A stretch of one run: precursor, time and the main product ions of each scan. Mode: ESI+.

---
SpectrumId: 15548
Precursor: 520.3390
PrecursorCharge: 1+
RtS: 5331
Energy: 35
ms2:
  502.5040: 999
  184.0322: 188

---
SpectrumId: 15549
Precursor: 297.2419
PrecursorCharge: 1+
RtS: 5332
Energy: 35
ms2:
  280.3484: 20
  279.2755: 999
  259.1261: 11
  257.1814: 32
  250.9959: 36
  239.1822: 194
  237.1680: 60
  227.1064: 43
  225.0017: 56
  221.1996: 49
  215.0910: 12
  213.1598: 24
  211.0031: 56
  203.1389: 32
  199.1266: 13
  197.0446: 101
  185.1515: 13
  183.0334: 31
  179.2082: 15
  168.9402: 24
  165.0249: 16
  152.9732: 29
  151.0328: 19
  135.0211: 33
  127.0093: 17
  122.9936: 11
  109.0542: 16
  94.9127: 15

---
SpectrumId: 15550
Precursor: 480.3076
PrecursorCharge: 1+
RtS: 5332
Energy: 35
ms2:
  463.2022: 33
  462.1950: 999
  446.3923: 18
  442.2802: 40
  437.0641: 17
  419.2664: 59
  416.3618: 48
  413.1276: 20
  392.2552: 14
  390.2624: 24
  349.2307: 10
  339.3251: 800
  255.0707: 16
  190.1980: 13

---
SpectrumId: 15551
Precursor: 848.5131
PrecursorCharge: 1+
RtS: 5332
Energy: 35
ms2:
  831.3176: 999
  804.6613: 61
  787.3809: 257
  743.4262: 103
  727.5197: 164
  699.3122: 73
  683.3178: 193
  639.2662: 339
  463.1842: 115
  447.3428: 191
  408.4427: 55
  401.3506: 61
  313.0121: 79
  311.2348: 97
  309.1873: 103

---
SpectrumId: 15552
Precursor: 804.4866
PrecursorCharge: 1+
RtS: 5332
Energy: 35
ms2:
  788.2596: 999
  787.3840: 301
  756.6022: 43
  744.3962: 65
  743.3336: 31
  700.1589: 43
  684.3072: 70
  683.3876: 26
  638.4201: 26
  594.0759: 43
  580.2476: 28
  551.1259: 45
  549.1133: 30
  523.8937: 23
  480.1242: 34
  445.3342: 58
  401.2100: 86
  397.3711: 26
  374.1462: 60
  372.9258: 41
  354.1392: 32
  353.1860: 32
  328.1447: 29
  312.9691: 27
  301.3300: 38
  288.9789: 22
  256.1237: 27
  249.0146: 31

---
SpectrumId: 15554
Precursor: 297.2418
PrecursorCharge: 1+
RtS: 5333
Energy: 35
ms2:
  279.2668: 999
  257.2506: 18
  253.2393: 31
  251.0567: 30
  243.0101: 60
  239.2079: 157
  237.2571: 55
  233.1498: 27
  229.0205: 13
  227.0655: 13
  225.0945: 78
  215.0008: 22
  211.0458: 101
  196.9075: 112
  195.2274: 19
  192.8673: 44
  183.2139: 31
  181.0508: 16
  169.0575: 16
  167.0793: 13
  160.9853: 13
  153.0353: 49
  139.0769: 16
  134.8663: 18
  122.9566: 56
  113.0939: 15
  109.0051: 35
  95.0159: 18

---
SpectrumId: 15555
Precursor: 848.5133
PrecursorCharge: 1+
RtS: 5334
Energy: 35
ms2:
  831.8461: 23
  831.2381: 999
  830.1556: 50
  813.1772: 38
  787.4613: 58
  727.1785: 258
  699.0377: 43
  683.5570: 42
  637.5546: 23
  592.9197: 27
  529.0734: 69
  504.8999: 42
  446.8916: 30
  429.3686: 81
  373.0075: 29
  355.3470: 22
  296.8009: 68
  265.1455: 31

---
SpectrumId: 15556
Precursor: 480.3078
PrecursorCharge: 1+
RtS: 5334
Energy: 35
ms2:
  463.2084: 48
  462.1826: 999
  445.2468: 20
  439.0286: 31
  419.1941: 17
  406.3172: 64
  328.7687: 22
  311.2772: 23

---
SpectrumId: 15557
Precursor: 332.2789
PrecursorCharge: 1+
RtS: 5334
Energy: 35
ms2:
  323.2483: 206
  314.9961: 255
  314.2893: 999
  305.1414: 51
  301.1080: 116
  297.3232: 90
  279.1804: 746
  248.9755: 113
  239.1490: 117
  237.2539: 226
  226.0785: 102
  225.2222: 55
  220.9403: 132
  218.9384: 53
  217.9809: 73
  213.1066: 112
  207.0788: 169
  193.0913: 174
  189.1987: 49
  183.1156: 205
  181.1747: 41
  165.1196: 499
  161.2091: 177
  134.9127: 314
  121.1101: 49

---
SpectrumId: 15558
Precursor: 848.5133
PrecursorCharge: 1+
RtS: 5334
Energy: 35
ms2:
  832.4116: 759
  831.3295: 999
  813.4800: 24
  787.8380: 17
  746.9604: 50
  743.9414: 45
  728.2640: 81
  727.2620: 78
  726.1981: 43
  700.4430: 21
  699.5282: 22
  637.5001: 33
  594.0131: 23
  550.2550: 17
  529.4259: 26
  508.5010: 30
  485.2186: 19
  445.2772: 23
  418.2863: 36
  417.0452: 107
  374.3459: 41
  373.3637: 47
  358.9764: 19
  328.2386: 39
  314.0985: 16
  312.9963: 28
  310.2027: 20
  308.9723: 65

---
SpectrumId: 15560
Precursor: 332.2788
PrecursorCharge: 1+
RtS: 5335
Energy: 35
ms2:
  314.9155: 999
  301.0416: 357
  297.2856: 231
  291.2895: 39
  286.2067: 141
  278.8787: 60
  262.1895: 93
  239.2281: 399
  237.1728: 50
  223.0145: 46
  220.0176: 32
  218.0342: 127
  197.1705: 62
  183.0233: 114
  172.7910: 92
  167.0568: 60
  113.0723: 89
  95.9524: 155

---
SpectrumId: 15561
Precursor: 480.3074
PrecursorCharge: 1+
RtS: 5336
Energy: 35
ms2:
  463.2872: 31
  462.2256: 999
  461.3962: 24
  443.3996: 12
  433.9428: 11
  431.3971: 33
  421.8598: 13
  420.1308: 15
  419.3183: 39
  407.9826: 11
  398.0216: 16
  396.4542: 12
  382.3234: 17
  350.2339: 10
  339.4038: 548
  308.2525: 22
  295.9576: 11
  295.0085: 16
  282.1802: 19
  189.9134: 10

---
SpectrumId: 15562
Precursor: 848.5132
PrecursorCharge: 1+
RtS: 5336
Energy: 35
ms2:
  832.3948: 999
  831.3145: 872
  788.3557: 51
  787.5490: 24
  727.3119: 151
  699.2696: 26
  682.2466: 30
  639.9781: 74
  639.3179: 79
  638.5010: 94
  637.3674: 32
  612.0844: 33
  610.9440: 51
  596.4372: 20
  593.2662: 43
  568.0972: 16
  533.8859: 35
  490.3988: 35
  417.1246: 39
  399.3914: 80
  374.1973: 43
  373.3295: 128
  355.2339: 44
  335.0034: 77
  331.1179: 56
  313.0470: 97
  306.8171: 36
  265.0370: 61

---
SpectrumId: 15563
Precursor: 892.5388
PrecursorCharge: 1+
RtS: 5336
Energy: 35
ms2:
  876.8562: 38
  876.2010: 999
  875.3318: 903
  833.4407: 129
  832.7693: 136
  831.4809: 135
  794.3277: 76
  787.3774: 62
  773.4839: 55
  772.4308: 349
  771.6589: 97
  751.5800: 105
  727.3696: 246
  638.4086: 61
  594.4583: 126
  464.1426: 99
  461.2846: 175
  460.4493: 103
  442.1163: 74
  415.2451: 38
  403.3598: 82
  399.3543: 94
  374.1094: 51
  355.6873: 96
  353.4307: 58
  309.9794: 124

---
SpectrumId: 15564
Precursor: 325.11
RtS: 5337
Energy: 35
ms2:
  307.8999: 30
  307.0836: 179
  299.8543: 31
  294.2936: 11
  288.7568: 236
  281.2889: 17
  271.0313: 80
  269.2470: 708
  268.1508: 999
  266.2469: 12
  261.1276: 19
  246.9767: 11
  241.0381: 33
  233.0619: 19
  212.1460: 19
  210.8351: 14
  199.1190: 12
  195.1688: 21
  185.1249: 28
  184.0751: 22
  176.8376: 12
  159.1099: 13
  144.9236: 19
  143.8434: 21
  128.8513: 28

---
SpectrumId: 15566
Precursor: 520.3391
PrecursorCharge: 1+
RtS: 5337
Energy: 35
ms2:
  516.1176: 26
  514.4356: 14
  503.4313: 999
  259.2389: 14
  225.1003: 20
  184.1265: 181

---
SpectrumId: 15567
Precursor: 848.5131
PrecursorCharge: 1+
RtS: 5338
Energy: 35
ms2:
  832.3652: 714
  831.3389: 999
  813.6182: 31
  788.2780: 26
  787.3545: 45
  744.6198: 44
  743.1885: 32
  728.2709: 59
  727.3090: 148
  699.2304: 36
  594.2867: 61
  593.4023: 21
  524.1264: 43
  507.5911: 42
  476.2750: 26
  440.9903: 25
  428.6727: 22
  417.1917: 53
  399.3186: 47
  397.0252: 82
  373.3581: 52
  354.2674: 85
  353.3573: 17
  350.8221: 24
  309.9301: 26
  299.3151: 53
  286.8825: 23
  267.2422: 17

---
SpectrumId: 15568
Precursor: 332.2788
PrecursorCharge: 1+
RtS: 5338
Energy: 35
ms2:
  315.3010: 86
  314.2055: 999
  291.0561: 55
  282.8793: 92
  264.7446: 67
  254.0721: 92
  241.2586: 80
  219.2629: 89
  211.2252: 215
  191.1285: 221
  183.1146: 186
  160.9737: 121
  159.1849: 98
  154.9660: 78
  115.0489: 112

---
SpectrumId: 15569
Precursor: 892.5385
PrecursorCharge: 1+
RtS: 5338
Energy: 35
ms2:
  876.6661: 379
  875.3373: 999
  773.7463: 78
  772.0211: 43
  771.4208: 74
  769.4620: 66
  709.1294: 45
  656.6319: 89
  549.5696: 92
  486.8417: 103
  418.3518: 33
  397.1763: 125
  373.9791: 177
  373.2897: 112
  311.0978: 68
  295.1612: 102
  265.1243: 47
  254.9324: 69

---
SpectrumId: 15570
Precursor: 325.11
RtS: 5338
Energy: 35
ms2:
  307.1407: 140
  288.9041: 195
  271.1076: 27
  269.2041: 769
  268.0923: 999
  259.1041: 16
  253.2589: 26
  216.8701: 13
  213.0767: 19
  212.0981: 75
  211.1535: 23
  191.0965: 18
  163.0710: 52
  127.0414: 11
  116.9449: 14

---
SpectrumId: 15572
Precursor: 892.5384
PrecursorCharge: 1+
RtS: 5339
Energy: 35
ms2:
  875.2659: 999
  831.3108: 67
  787.3416: 94
  771.3544: 202
  704.8549: 65
  611.1114: 47
  595.1778: 27
  593.1207: 116
  591.9033: 37
  549.3247: 101
  535.6141: 42
  487.3307: 26
  441.0656: 21
  419.4257: 20
  417.4761: 46
  403.1769: 30
  391.2679: 51
  373.2755: 59
  353.4185: 30
  309.2130: 24

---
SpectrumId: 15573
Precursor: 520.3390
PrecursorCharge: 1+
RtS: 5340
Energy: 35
ms2:
  503.4673: 999
  502.4529: 412
  451.4556: 18
  414.7654: 25
  387.0635: 25
  371.2358: 13
  313.2220: 21
  300.9399: 13
  258.2696: 12
  229.0329: 25
  184.9830: 39
  183.9929: 232

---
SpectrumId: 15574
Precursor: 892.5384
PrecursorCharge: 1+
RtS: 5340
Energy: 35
ms2:
  876.3538: 999
  875.3815: 736
  801.6478: 285
  787.1778: 104
  771.3414: 170
  726.0522: 69
  593.3530: 186
  552.3464: 67
  550.0474: 78
  548.8630: 76
  528.9333: 118
  441.1605: 77
  396.7135: 32
  374.0401: 71
  372.9880: 151
  355.3087: 128
  308.9263: 159

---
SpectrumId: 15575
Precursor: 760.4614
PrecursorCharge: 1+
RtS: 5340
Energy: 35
ms2:
  743.4076: 999
  729.3067: 60
  713.3538: 18
  698.1532: 49
  656.0931: 46
  655.0070: 47
  639.3170: 71
  619.1823: 46
  611.2112: 58
  595.2370: 45
  551.5554: 103
  548.9625: 239
  544.3182: 18
  507.3756: 17
  483.1292: 35
  422.9371: 23
  417.4160: 16
  375.3900: 24
  353.1162: 40
  329.0792: 20
  322.7367: 17
  312.9930: 41
  309.0506: 40
  266.9449: 24
  249.2012: 30

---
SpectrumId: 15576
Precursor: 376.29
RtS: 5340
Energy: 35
ms2:
  359.6562: 147
  358.9921: 277
  358.1972: 61
  349.7313: 47
  345.3741: 52
  341.2623: 999
  335.3935: 57
  329.9300: 91
  326.9019: 109
  315.1512: 37
  264.7385: 92
  235.1133: 67
  222.9320: 32
  179.1167: 126
  123.1068: 114

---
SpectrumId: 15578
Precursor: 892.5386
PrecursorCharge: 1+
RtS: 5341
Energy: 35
ms2:
  875.2235: 999
  831.1430: 68
  809.8074: 21
  795.0933: 17
  787.4755: 28
  771.4265: 135
  769.2272: 23
  638.9017: 19
  636.3517: 18
  595.1401: 40
  593.4415: 19
  567.0448: 42
  548.9243: 36
  506.8384: 40
  489.1001: 87
  487.4200: 35
  463.0892: 25
  461.1052: 39
  417.3680: 21
  401.4458: 34
  397.1708: 105
  383.2716: 46
  381.1259: 37
  375.3141: 33
  373.1372: 143
  357.1679: 56
  297.0109: 42
  295.2003: 34

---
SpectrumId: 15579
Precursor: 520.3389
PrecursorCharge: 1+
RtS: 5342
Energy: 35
ms2:
  503.5038: 999
  502.4182: 334
  485.5131: 11
  432.6529: 10
  348.3987: 14
  185.1069: 22
  184.0701: 236

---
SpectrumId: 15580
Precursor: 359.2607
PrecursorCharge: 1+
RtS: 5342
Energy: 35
ms2:
  341.2987: 999
  323.2160: 62
  315.1185: 26
  289.1215: 10
  265.2624: 83
  251.2427: 315
  247.2221: 25
  205.0690: 13
  197.2097: 23
  178.9349: 12
  173.2094: 15

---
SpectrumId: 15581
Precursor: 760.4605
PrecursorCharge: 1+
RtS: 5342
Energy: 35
ms2:
  743.9930: 26
  743.1720: 999
  725.2535: 50
  701.8275: 50
  699.4788: 44
  655.4466: 85
  639.2868: 87
  595.3068: 27
  533.3001: 10
  479.2272: 109
  373.2753: 60
  355.2457: 68
  352.3882: 47
  315.1727: 51
  309.1904: 57
  271.1586: 20
  265.0972: 16
  227.2224: 60
  220.7879: 17

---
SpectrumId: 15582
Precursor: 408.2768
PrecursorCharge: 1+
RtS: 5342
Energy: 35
ms2:
  390.3640: 999
  389.7065: 192
  387.3477: 59
  385.3202: 97
  373.3912: 92
  366.9427: 268
  359.3279: 107
  355.3186: 68
  347.3979: 50
  341.2992: 359
  336.3246: 93
  309.3146: 152
  281.2713: 59
  272.2258: 88
  271.2050: 51
  255.2237: 255
  233.2611: 48
  229.1913: 72
  227.0455: 97
  207.1862: 45
  202.9169: 51
  181.9058: 50
  180.2155: 82
  173.1762: 177
  159.1536: 87
  155.0661: 64
  145.0242: 143
  143.1262: 67

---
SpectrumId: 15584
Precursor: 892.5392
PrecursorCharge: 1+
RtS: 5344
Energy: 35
ms2:
  875.3463: 999
  848.3499: 21
  840.3015: 32
  787.4301: 12
  771.3607: 113
  769.2419: 36
  646.8024: 11
  625.3609: 21
  567.4991: 45
  520.7094: 25
  417.4019: 167
  415.1761: 55
  399.2146: 36
  381.0809: 34
  353.1526: 34
  329.3125: 45
  313.1858: 25
  267.3030: 36

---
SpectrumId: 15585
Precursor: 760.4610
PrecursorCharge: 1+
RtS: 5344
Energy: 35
ms2:
  743.3016: 999
  742.6526: 96
  724.3564: 38
  714.1988: 23
  705.1855: 11
  699.2408: 15
  639.3381: 93
  636.8465: 102
  611.5900: 19
  551.3299: 16
  549.6271: 14
  548.9338: 24
  507.6933: 14
  417.2509: 18
  373.4076: 48
  353.2348: 25
  311.2008: 24
  308.7791: 17
  265.1411: 11
  251.1575: 23
  225.2044: 35
  221.1272: 11

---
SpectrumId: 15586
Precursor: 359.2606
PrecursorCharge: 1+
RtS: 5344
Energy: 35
ms2:
  350.2847: 31
  341.2654: 999
  327.8250: 24
  323.4033: 12
  315.0569: 39
  290.8727: 11
  281.2503: 16
  274.9522: 19
  273.0648: 15
  269.1631: 16
  265.2887: 175
  259.2256: 12
  251.2738: 260
  247.3115: 31
  229.8304: 16
  210.9469: 17
  201.2309: 13
  189.1372: 11
  187.1208: 16
  173.2128: 18
  153.1183: 11
  136.8791: 12

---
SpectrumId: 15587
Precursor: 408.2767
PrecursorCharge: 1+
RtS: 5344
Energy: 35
ms2:
  399.6827: 108
  393.3996: 172
  391.2005: 292
  390.2285: 999
  372.9342: 387
  367.0874: 372
  366.4350: 475
  361.0180: 85
  359.2928: 155
  343.2099: 150
  323.2488: 46
  306.2392: 87
  294.9154: 154
  281.7106: 187
  263.8693: 50
  233.0267: 106
  229.8427: 83
  229.2284: 53
  201.1396: 111
  195.2197: 76
  187.9594: 119
  166.8945: 122
  159.1978: 575
  156.9413: 85
  153.0646: 84
  147.0860: 82
  141.0646: 218
  139.0460: 78

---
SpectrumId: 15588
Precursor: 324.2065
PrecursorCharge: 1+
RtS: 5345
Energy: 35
ms2:
  268.1677: 999
  212.1747: 24
  183.9454: 13

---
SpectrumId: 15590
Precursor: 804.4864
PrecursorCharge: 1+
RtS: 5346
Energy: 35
ms2:
  787.3954: 999
  786.5937: 59
  769.2896: 63
  768.4423: 18
  743.7093: 101
  699.4728: 43
  683.1968: 289
  681.3472: 29
  655.2697: 81
  632.3888: 33
  593.2150: 17
  577.2193: 23
  567.1453: 31
  551.2567: 20
  505.1082: 15
  503.0170: 23
  490.6655: 32
  489.5099: 13
  463.5072: 73
  417.1702: 53
  409.0611: 30
  374.9077: 27
  373.3192: 86
  357.1411: 17
  313.1339: 47
  308.9645: 33
  251.1164: 105
  227.0650: 18

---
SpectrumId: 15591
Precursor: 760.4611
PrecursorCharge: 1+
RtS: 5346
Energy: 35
ms2:
  744.3741: 999
  726.3774: 43
  681.1131: 82
  656.1443: 149
  639.8102: 44
  638.1395: 185
  596.4488: 19
  585.2654: 29
  568.6786: 46
  505.1617: 82
  490.5073: 56
  419.4026: 38
  417.9948: 47
  381.3131: 31
  310.9752: 19
  309.1723: 44
  264.9641: 21

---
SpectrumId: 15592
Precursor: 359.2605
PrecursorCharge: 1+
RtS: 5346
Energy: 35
ms2:
  341.3029: 999
  323.3556: 54
  315.1752: 21
  290.8080: 12
  285.3455: 27
  274.9350: 15
  269.3062: 12
  265.3152: 63
  255.2716: 21
  253.2810: 37
  251.2653: 217
  247.2742: 58
  239.1313: 25
  233.1919: 37
  218.8945: 33
  204.9460: 28
  186.8692: 61
  183.1697: 15
  152.9165: 15
  150.9182: 20
  132.8696: 19
  121.1108: 27

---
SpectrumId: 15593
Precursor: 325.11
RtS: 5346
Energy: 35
ms2:
  310.1580: 14
  308.1968: 21
  307.1248: 290
  297.3674: 24
  282.8695: 10
  282.2452: 16
  270.9818: 52
  269.2953: 999
  268.2808: 712
  258.9081: 20
  258.1287: 17
  246.8669: 17
  237.2217: 14
  229.1824: 16
  212.8985: 15
  212.2606: 70
  192.9038: 42
  190.9572: 10
  183.1700: 10
  165.0492: 15
  157.1852: 11
  148.8924: 18
  94.8836: 17

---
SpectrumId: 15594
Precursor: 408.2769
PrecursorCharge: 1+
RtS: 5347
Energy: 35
ms2:
  377.2838: 279
  359.1458: 999
  341.4063: 770
  339.1669: 134
  337.0635: 116
  331.1262: 337
  323.3142: 813
  284.9777: 191
  280.7912: 663
  270.8929: 97
  244.8748: 149
  203.1558: 134
  158.0394: 82
  125.0427: 144
  121.1164: 164

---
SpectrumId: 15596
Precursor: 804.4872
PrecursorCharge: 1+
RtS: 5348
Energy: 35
ms2:
  787.2778: 999
  769.2138: 60
  743.5939: 29
  714.5638: 29
  712.1527: 23
  683.3791: 51
  604.2599: 24
  549.1511: 16
  507.6849: 20
  461.3274: 70
  417.3400: 14
  397.0407: 30
  375.1960: 19
  373.3067: 25
  313.2928: 51
  305.0168: 32
  241.2504: 18

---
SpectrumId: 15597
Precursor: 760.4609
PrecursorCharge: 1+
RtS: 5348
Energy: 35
ms2:
  744.4719: 999
  743.8218: 235
  639.3709: 45
  550.3749: 105
  507.3304: 115
  446.2956: 63
  418.3184: 27
  314.1625: 57

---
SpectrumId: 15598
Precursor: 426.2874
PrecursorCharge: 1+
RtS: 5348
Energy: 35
ms2:
  418.6891: 348
  408.1364: 999
  396.0497: 83
  391.9551: 293
  391.0428: 338
  390.0315: 807
  382.1676: 97
  368.2226: 301
  366.3121: 71
  359.3505: 467
  357.1714: 837
  352.1528: 118
  339.3156: 87
  294.9189: 197
  281.2464: 479
  277.2065: 180
  263.1577: 221
  258.0794: 313
  248.1549: 166
  247.0976: 122
  245.2181: 237
  225.1721: 329
  195.0812: 139
  189.0708: 132
  187.1035: 156
  172.7885: 430
  165.1555: 166
  156.9938: 175

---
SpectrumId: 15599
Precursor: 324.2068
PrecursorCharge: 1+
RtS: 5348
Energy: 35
ms2:
  268.2533: 999
  212.1771: 46

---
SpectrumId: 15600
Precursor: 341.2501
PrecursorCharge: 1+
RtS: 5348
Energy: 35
ms2:
  325.2670: 999
  308.0255: 12
  307.2659: 81
  301.3310: 35
  271.1659: 13
  261.0694: 12
  247.2866: 14
  219.1059: 10
  185.2395: 12
  145.1218: 11
  136.9839: 26

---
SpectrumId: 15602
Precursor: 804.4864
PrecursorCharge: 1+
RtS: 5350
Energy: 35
ms2:
  787.3054: 999
  769.3575: 19
  743.3571: 63
  742.5753: 11
  731.3911: 11
  699.3960: 37
  683.3561: 103
  637.4058: 10
  636.3854: 12
  595.6942: 36
  593.4038: 23
  579.3973: 11
  577.2203: 18
  533.4644: 34
  523.3259: 27
  507.2395: 26
  441.3954: 30
  416.9333: 64
  373.2992: 54
  359.4294: 11
  353.1174: 16
  336.9783: 16
  327.2344: 15
  313.2062: 38
  311.0059: 14
  277.3472: 26
  269.0873: 18
  264.9546: 31

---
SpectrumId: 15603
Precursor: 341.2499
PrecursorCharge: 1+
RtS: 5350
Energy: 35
ms2:
  324.3795: 10
  323.3244: 999
  313.3186: 23
  305.3730: 17
  296.9866: 16
  287.1345: 33
  223.2661: 10
  210.8780: 23
  200.7921: 10
  189.1274: 11
  187.2277: 23
  173.0441: 19
  169.1030: 17
  135.1490: 16

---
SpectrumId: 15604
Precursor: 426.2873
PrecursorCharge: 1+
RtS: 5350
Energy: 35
ms2:
  409.2517: 90
  408.3164: 999
  395.3607: 138
  391.3751: 138
  380.1842: 98
  362.2915: 360
  359.0668: 159
  339.1302: 500
  332.2901: 109
  284.7457: 122
  259.0749: 155
  254.1480: 174
  209.1346: 537
  197.1848: 126
  172.9687: 91
  157.0900: 296
  155.1400: 119
  149.1528: 267
  141.1155: 146
  130.9810: 216

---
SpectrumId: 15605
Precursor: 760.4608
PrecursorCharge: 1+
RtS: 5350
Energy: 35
ms2:
  744.8532: 38
  744.1768: 999
  712.2485: 17
  700.7272: 80
  699.1212: 58
  640.0746: 70
  638.2963: 141
  550.4345: 113
  532.4282: 24
  524.1392: 54
  506.2106: 22
  489.9846: 26
  446.3237: 96
  419.4291: 37
  416.7397: 31
  415.4541: 14
  398.3867: 18
  374.0577: 87
  373.2835: 125
  329.8604: 13
  309.2686: 70
  222.2651: 63
  221.0769: 14

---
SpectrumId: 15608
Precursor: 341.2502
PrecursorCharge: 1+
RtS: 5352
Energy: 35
ms2:
  323.3398: 999
  313.2556: 10
  305.2371: 44
  299.2206: 23
  259.2383: 13
  247.1934: 25
  245.2344: 11
  210.8040: 13
  187.0813: 23
  183.0585: 16
  173.0811: 17
  168.9570: 14
  151.1540: 10
  135.0124: 16
  121.1082: 21

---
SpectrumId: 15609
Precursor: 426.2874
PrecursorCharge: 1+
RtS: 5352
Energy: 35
ms2:
  409.4373: 854
  408.1091: 999
  391.2697: 563
  382.1552: 175
  381.4090: 460
  372.7694: 148
  367.9664: 205
  366.7517: 187
  363.2484: 49
  362.1608: 174
  357.2485: 44
  346.2524: 102
  339.1891: 736
  335.9211: 45
  334.3856: 68
  332.3359: 184
  324.3143: 71
  311.8426: 55
  281.2510: 117
  279.1671: 71
  275.2387: 286
  241.2848: 182
  203.9204: 243
  174.9907: 224
  172.8473: 102
  164.9592: 49

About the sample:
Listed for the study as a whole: food metagenome, blank sample
Instrument: LTQ-FT (Thermo Fisher Scientific)
Run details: food: Liquid milk; organism: food metagenome
Data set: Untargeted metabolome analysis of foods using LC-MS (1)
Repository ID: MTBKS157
